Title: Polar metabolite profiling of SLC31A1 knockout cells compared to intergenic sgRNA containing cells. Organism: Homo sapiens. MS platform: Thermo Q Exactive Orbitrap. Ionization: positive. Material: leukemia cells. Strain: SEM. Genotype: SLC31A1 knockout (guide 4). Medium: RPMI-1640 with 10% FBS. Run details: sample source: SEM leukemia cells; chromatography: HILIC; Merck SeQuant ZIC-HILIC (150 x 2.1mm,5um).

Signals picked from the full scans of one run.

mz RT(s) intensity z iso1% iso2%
120.068 212 5.4e6 1 9 -
185.025 212 2.4e6 - - -
127.087 213 3.2e7 1 7 1
185.099 213 4.1e6 - - -
126.055 214 6.7e6 - - -
221.092 216 6.2e6 1 15 -
170.081 216 5.1e6 - - -
185.103 216 3.4e6 - - -
239.102 216 3.0e6 1 17 -
113.071 217 3.8e8 1 6 -
95.060 217 2.1e7 1 6 -
257.113 217 3.3e6 1 13 -
114.068 218 2.7e6 - - -
232.154 219 9.5e6 - - -
171.076 221 1.7e7 - - -
477.950 222 1.1e7 1 16 19
113.074 222 3.0e6 - - -
81.045 225 5.3e6 1 4 -
99.055 226 4.1e7 1 5 -
168.065 227 8.6e6 1 10 -
185.089 227 4.0e6 - - -
150.112 227 2.8e6 - - -
143.081 228 4.7e7 1 6 -
125.071 228 1.2e7 1 6 -
174.076 229 1.7e7 1 8 5
466.907 229 4.0e6 1 16 -
878.875 229 3.3e6 1 33 -
171.076 232 7.1e7 1 7 1
144.065 232 2.8e6 1 8 -
155.045 232 2.3e6 1 7 -
162.076 233 2.0e7 1 7 -
450.933 233 1.3e7 1 17 -
873.920 233 5.2e6 1 36 37
212.055 235 3.2e6 1 11 -
124.087 236 1.9e7 - - -
229.118 237 2.6e6 1 14 -
153.066 238 9.7e6 1 8 -
445.977 241 2.1e8 1 17 12
410.940 241 5.4e6 1 19 13
118.086 241 4.0e6 1 6 -
228.086 244 3.7e6 - - -
213.087 244 3.6e6 - - -
176.092 247 9.2e6 1 9 -
156.065 248 1.2e7 - - -
203.055 248 3.9e6 1 9 -
157.097 249 1.9e7 1 8 -
204.087 249 4.0e6 1 9 -
81.045 250 2.6e6 1 7 -
138.055 251 1.6e7 1 8 1
156.065 252 1.3e7 1 8 -
257.077 252 8.2e6 - - -
174.076 255 1.7e7 1 8 1
139.050 256 2.3e6 - - -
143.081 261 4.4e8 1 7 -
162.076 261 3.5e7 1 6 1
125.071 261 3.1e7 1 7 -
215.103 261 2.9e7 1 10 -
144.079 261 3.3e6 1 5 -
113.071 263 4.9e6 - - -
197.092 263 2.3e6 1 10 -
143.077 265 2.4e6 - - -
124.087 267 3.1e6 - - -
129.066 268 5.0e6 - - -
287.123 271 4.1e6 1 14 -
117.085 271 3.7e6 - - -
295.109 272 2.7e6 1 13 -
173.092 273 1.4e7 1 7 -
251.102 273 6.2e6 1 13 -
269.113 273 4.1e6 1 15 -
186.076 275 2.1e7 1 8 1
168.065 275 2.9e6 1 10 -
129.066 277 4.3e7 1 5 -
117.085 277 1.0e7 1 5 -
111.055 277 8.0e6 1 7 -
114.066 279 5.8e6 1 5 -
113.071 279 3.2e6 - - -
157.061 282 2.7e6 1 9 -
174.076 285 3.4e6 - - -
129.105 289 2.8e6 - - -
220.118 291 6.4e6 - - -
187.108 292 3.6e6 1 9 -
186.087 292 2.7e6 1 7 -
201.087 294 6.8e7 1 9 1
165.066 294 6.9e6 1 8 -
88.076 294 3.2e6 1 4 -
166.086 302 1.2e7 1 11 1
120.081 302 1.0e7 1 9 -
176.113 303 3.1e7 - - -
129.105 303 2.8e7 - - -
175.110 303 2.3e6 - - -
255.043 304 3.6e6 - - -
206.102 305 7.9e6 1 10 1
124.087 305 4.4e6 - - -
111.055 306 3.1e6 1 9 -
129.066 308 7.4e6 1 6 -
183.076 312 1.7e7 1 9 1
140.107 312 3.9e6 - - -
414.005 317 2.2e8 1 17 8
809.976 317 3.0e7 1 35 23
378.968 317 4.4e6 - - -
256.093 320 3.9e6 1 11 -
245.113 320 2.6e6 1 11 -
197.092 321 3.9e6 1 10 -
184.060 321 2.9e6 1 8 -
154.050 321 2.4e6 1 8 -
173.092 322 3.6e8 1 8 1
227.102 322 5.8e6 1 9 -
120.065 322 2.9e6 - - -
112.039 322 2.7e6 - - -
258.097 322 2.7e6 1 12 -
275.076 322 2.6e6 1 13 -
213.087 322 2.5e6 - - -
294.154 323 2.8e6 1 14 -
188.092 323 2.3e6 1 10 -
155.081 325 2.7e7 1 8 -
137.071 325 8.1e6 1 9 -
129.105 325 2.8e6 - - -
174.090 325 2.8e6 - - -
132.102 325 2.8e6 - - -
173.085 325 2.6e6 - - -
130.050 326 3.8e6 - - -
216.087 326 3.7e6 1 12 -
214.071 326 3.3e6 1 10 -
112.039 327 3.8e6 - - -
134.081 328 5.5e6 1 6 -
143.081 328 3.0e6 - - -
111.055 329 2.9e7 1 6 -
129.066 329 1.6e7 1 5 -
175.071 330 2.6e6 1 9 -
104.071 331 5.9e6 1 5 -
158.118 333 2.7e7 - - -
86.060 333 8.2e6 1 4 -
132.102 335 4.2e7 1 7 -
139.119 335 3.3e7 1 0 -
92.110 335 1.0e7 - - -
143.081 335 3.1e6 - - -
86.096 336 1.5e7 1 5 -
171.076 336 1.2e7 - - -
159.076 337 6.5e7 1 7 1
141.066 338 9.0e6 1 7 -
230.113 338 5.1e6 1 11 -
118.086 341 4.8e6 - - -
143.081 341 3.1e6 - - -
124.087 342 5.7e6 - - -
156.065 342 3.5e6 - - -
192.087 343 1.8e8 1 8 1
174.076 343 4.6e6 1 8 -
215.055 343 4.1e6 1 13 -
144.065 344 2.6e6 - - -
206.102 345 1.6e7 1 9 1
176.092 345 3.5e6 1 8 -
225.087 345 2.3e6 1 13 -
171.076 346 1.1e7 1 9 -
204.123 347 1.2e7 1 9 -
232.081 347 3.7e6 - - -
184.108 347 2.9e6 - - -
418.961 347 2.7e6 - - -
171.076 351 1.3e7 - - -
153.066 351 3.4e6 1 8 -
186.076 352 1.5e7 1 9 -
217.118 352 5.0e6 1 10 -
168.065 352 3.5e6 1 12 -
219.097 352 3.5e6 1 10 -
222.097 353 1.7e7 1 9 -
92.110 354 7.5e6 - - -
119.090 357 3.0e6 - - -
155.081 359 7.8e6 - - -
187.071 359 3.0e6 1 9 -
132.102 361 4.2e7 1 7 -
139.119 361 3.5e7 1 0 1
86.096 361 1.9e7 1 6 -
92.110 361 1.4e7 - - -
217.082 362 7.7e6 1 8 -
119.090 362 6.8e6 1 2 -
118.086 364 1.1e8 1 0 1
231.097 364 1.7e7 1 10 -
102.055 366 2.9e7 - - -
138.076 368 2.8e6 - - -
131.082 372 3.8e6 - - -
102.055 373 7.4e7 - - -
176.092 373 5.4e6 1 7 -
72.044 373 2.8e6 - - -
141.066 374 4.6e6 - - -
156.072 375 1.2e7 - - -
138.049 375 4.8e6 - - -
299.123 375 4.7e6 1 15 -
119.081 377 3.7e6 - - -
186.095 379 2.5e6 1 11 -
199.108 379 2.4e6 - - -
131.081 380 4.1e6 - - -
188.071 380 3.0e6 1 13 -
138.049 381 7.8e6 - - -
150.058 381 4.6e6 1 8 6
185.092 382 3.1e7 - - -
156.072 382 1.9e7 - - -
275.123 382 7.5e6 1 14 3
203.103 384 2.3e8 1 9 1
119.082 384 6.1e6 - - -
142.097 385 6.0e6 1 9 -
121.069 385 4.9e6 - - -
